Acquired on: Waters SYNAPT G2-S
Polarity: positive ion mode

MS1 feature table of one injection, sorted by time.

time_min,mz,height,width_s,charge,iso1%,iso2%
1.45,287.9409,2.8e3,40,-,-,-
1.51,437.2345,1.0e4,36,1,20,6
1.57,141.9588,7.7e3,64,-,-,-
1.64,155.0032,4.0e3,64,-,-,-
1.84,113.9639,1.2e4,312,1,7,-
1.84,194.1176,1.7e3,33,1,17,-
1.92,120.0812,1.2e4,15,-,-,-
1.92,173.0786,3.2e3,15,-,-,-
1.97,481.2605,1.2e5,12,-,-,-
1.97,189.0432,1.7e3,12,1,19,-
2.03,188.0709,2.0e4,15,-,-,-
2.03,146.0603,9.8e3,15,-,-,-
2.03,217.1044,4.9e3,12,-,-,-
2.03,144.0808,3.5e3,15,-,-,-
2.03,118.0653,3.3e3,15,-,-,-
2.11,261.1307,2.8e3,20,-,-,-
2.11,157.0838,2.2e3,13,-,-,-
2.17,305.1569,3.5e4,16,-,-,-
2.17,393.2088,8.9e3,28,1,6,-
2.17,225.1098,5.1e3,21,1,15,-
2.17,195.0362,4.9e3,13,-,-,-
2.17,215.1254,3.8e3,16,-,-,-
2.17,197.1288,3.5e3,16,-,-,-
2.25,327.2011,3.9e3,21,-,-,-
2.39,223.0936,2.9e3,15,-,-,-
2.44,437.2348,3.2e4,20,-,-,-
2.50,755.8684,2.2e3,12,-,-,-
2.50,251.1255,2.2e3,25,1,21,-
2.50,755.1185,2.1e3,20,-,-,-
2.50,227.0893,2.0e3,15,-,-,-
2.58,481.2602,3.5e4,16,-,-,-
2.58,209.0787,6.1e3,32,-,-,-
2.58,285.1304,1.7e3,28,-,-,-
2.77,653.8275,2.1e3,16,-,-,-
2.97,239.0885,3.6e3,15,1,11,-
3.18,273.1667,1.9e3,44,-,-,-
3.52,239.0889,3.6e3,16,-,-,-
3.57,229.1410,2.3e3,40,1,12,-
3.57,250.8998,2.2e3,281,1,17,-
3.71,192.9486,1.8e3,249,-,-,-
3.98,126.9717,1.9e3,241,-,-,-
4.04,185.1148,3.6e3,25,-,-,-
4.18,241.0682,3.9e3,16,-,-,-
4.18,236.9386,2.6e3,246,1,9,-
4.31,179.0641,2.4e5,12,-,-,-
4.31,136.0218,5.4e3,12,-,-,-
4.45,211.0943,1.2e4,12,-,-,-
4.45,227.0594,9.4e3,12,-,-,-
4.45,283.0499,8.3e3,15,-,-,-
4.45,198.0338,7.6e3,15,-,-,-
4.45,233.0762,7.1e3,20,-,-,-
4.45,320.0007,5.5e3,15,-,-,-
4.45,139.0068,4.6e3,15,-,-,-
4.45,155.9871,2.9e3,12,-,-,-
4.45,243.0307,2.9e3,15,-,-,-
4.45,245.0317,2.9e3,12,-,-,-
4.45,140.0684,2.3e3,269,-,-,-
4.51,112.9560,2.7e3,241,-,-,-
4.59,255.1203,1.1e4,28,-,-,-
4.59,195.9122,8.3e3,249,-,-,-
4.72,114.9711,1.7e3,185,-,-,-
4.78,151.9225,2.5e3,246,-,-,-
4.84,190.9333,7.8e3,249,-,-,-
4.84,208.9437,3.3e3,236,-,-,-
4.92,245.8943,3.2e3,289,-,-,-
4.92,167.9174,2.7e3,241,-,-,-
4.97,218.9280,2.8e3,246,-,-,-
5.19,152.0167,2.4e4,15,1,8,4
5.19,233.1146,6.6e3,15,1,10,-
5.19,250.9331,2.3e3,23,1,26,-
5.30,268.9103,6.9e3,281,1,20,-
5.30,233.0785,2.9e3,23,-,-,-
5.38,130.9666,2.4e3,241,-,-,-
5.44,755.6181,5.2e3,12,-,-,-
5.44,755.3671,5.1e3,12,-,-,-
5.44,755.1170,3.2e3,12,-,-,-
5.44,755.8659,2.2e3,20,-,-,-
5.58,137.9878,8.0e3,304,-,-,-
5.66,233.0786,3.2e3,15,-,-,-
5.66,158.9616,1.8e3,241,-,-,-
5.77,720.3578,2.4e3,12,-,-,-
5.85,227.1752,4.5e3,20,-,-,-
5.91,715.1959,1.4e4,20,-,-,-
5.91,715.0321,1.0e4,17,2,76,-
6.13,748.6170,1.1e4,16,-,-,-
6.19,810.7567,1.3e4,21,-,-,-
6.19,848.3732,1.1e4,17,-,-,-
6.19,811.5297,9.8e3,17,-,-,-
6.19,848.5126,9.0e3,16,-,-,-
6.19,848.5529,8.1e3,12,-,-,-
6.19,846.8261,5.7e3,21,-,-,-
6.19,777.2164,5.6e3,34,-,-,-
6.19,809.3966,5.3e3,25,-,-,-
6.19,811.8410,4.8e3,17,-,-,-
6.19,847.0472,3.5e3,16,-,-,-
6.19,810.4954,2.9e3,26,-,-,-
6.19,824.2921,2.6e3,21,-,-,-
6.19,810.5724,2.4e3,16,-,-,-
6.25,269.1352,1.0e5,16,-,-,-
6.25,229.1431,3.6e4,16,-,-,-
